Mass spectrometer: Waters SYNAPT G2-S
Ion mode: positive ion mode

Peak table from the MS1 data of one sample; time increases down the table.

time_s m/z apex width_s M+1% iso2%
241 815.6479 1.7e3 47 - -
241 554.2026 1.7e3 25 - -
241 578.3226 1.7e3 30 - -
241 499.1507 1.7e3 51 - -
241 740.0721 1.6e3 30 - -
241 506.2637 1.5e3 63 - -
241 817.6660 1.5e3 33 - -
241 137.0586 1.5e3 37 - -
241 540.3046 1.4e3 42 - -
241 585.2824 1.3e3 59 - -
241 528.3078 1.1e3 63 - -
241 829.6657 1.1e3 33 - -
241 429.2623 7.6e2 42 - -
245 485.2607 7.0e3 26 24 -
245 487.2774 6.9e3 26 - -
245 507.2465 5.9e3 26 31 -
245 501.2354 4.4e3 30 - -
245 586.3164 4.2e3 26 - -
245 724.0984 3.8e3 25 - -
245 280.0935 3.3e3 47 - -
245 296.0640 3.2e3 21 - -
245 609.3148 2.6e3 35 - -
245 532.3339 2.3e3 21 56 -
245 576.3388 2.1e3 26 - -
245 452.2781 1.8e3 63 - -
245 628.1764 1.5e3 123 - -
245 497.2057 9.8e2 42 - -
245 527.3797 8.3e2 26 - -
250 572.3684 2.9e3 30 - -
250 552.2783 2.6e3 42 - -
250 598.3337 2.1e3 30 - -
250 798.3106 2.0e3 21 - -
250 445.2305 1.9e3 47 - -
250 522.2715 1.4e3 89 - -
250 836.5406 1.0e3 59 - -
254 574.3500 4.2e3 22 - -
254 166.0724 3.6e3 25 - -
254 558.2529 2.0e3 17 - -
254 616.3448 2.0e3 33 - -
254 781.1392 1.4e3 33 - -
254 414.2690 1.3e3 30 - -
259 227.1420 6.6e3 42 - -
259 254.1176 4.3e3 35 - -
259 420.2190 2.6e3 42 - -
259 293.2258 2.4e3 52 - -
259 395.2538 2.2e3 30 - -
259 368.1890 1.9e3 33 - -
259 237.1624 1.7e3 63 - -
259 142.0772 1.5e3 17 - -
259 178.0775 1.5e3 21 - -
259 295.2414 1.2e3 21 - -
259 239.1789 1.1e3 17 - -
259 124.0245 1.0e3 38 - -
259 243.1739 9.5e2 17 - -
259 131.0859 9.1e2 38 - -
262 360.2739 3.3e3 33 - -
262 441.3392 1.0e3 33 - -
267 120.0194 8.1e3 29 - -
267 137.3199 3.5e3 21 - -
267 690.2817 3.3e3 24 - -
267 135.0665 2.5e3 38 - -
267 224.1753 1.4e3 26 - -
267 358.2580 1.2e3 29 - -
267 618.2718 1.1e3 24 - -
267 137.3756 1.0e3 17 - -
271 311.0314 3.9e3 21 - -
271 137.2069 2.9e3 21 - -
271 705.1285 2.5e3 59 - -
271 137.3105 2.4e3 33 - -
271 198.9674 2.2e3 24 - -
271 219.0366 1.7e3 21 - -
271 504.3089 1.3e3 21 - -
271 782.1459 1.3e3 89 - -
271 701.4077 1.2e3 21 - -
271 845.6958 9.3e2 21 - -
275 235.0139 7.6e3 29 - -
275 779.1477 3.1e3 106 68 -
275 212.9575 2.5e3 24 - -
275 137.3030 2.1e3 16 - -
275 137.3285 2.1e3 34 - -
275 541.2560 1.6e3 21 - -
275 643.2872 1.4e3 26 - -
275 295.0537 1.3e3 17 - -
275 365.2764 1.2e3 16 - -
275 618.2814 1.1e3 38 - -
275 825.5551 9.7e2 16 - -
275 492.2764 9.5e2 29 - -
279 309.0477 6.6e3 24 - -
279 381.2502 5.5e3 26 - -
279 293.0740 3.7e3 21 - -
279 634.2550 3.4e3 26 47 -
279 409.2810 2.2e3 26 - -
279 137.1940 2.0e3 21 - -
279 122.0240 2.0e3 24 - -
279 137.2295 2.0e3 21 - -
279 137.1672 1.8e3 24 - -
279 181.0096 1.5e3 21 - -
279 196.9834 1.4e3 21 - -
279 137.2764 1.3e3 21 - -
279 843.6777 1.2e3 34 - -
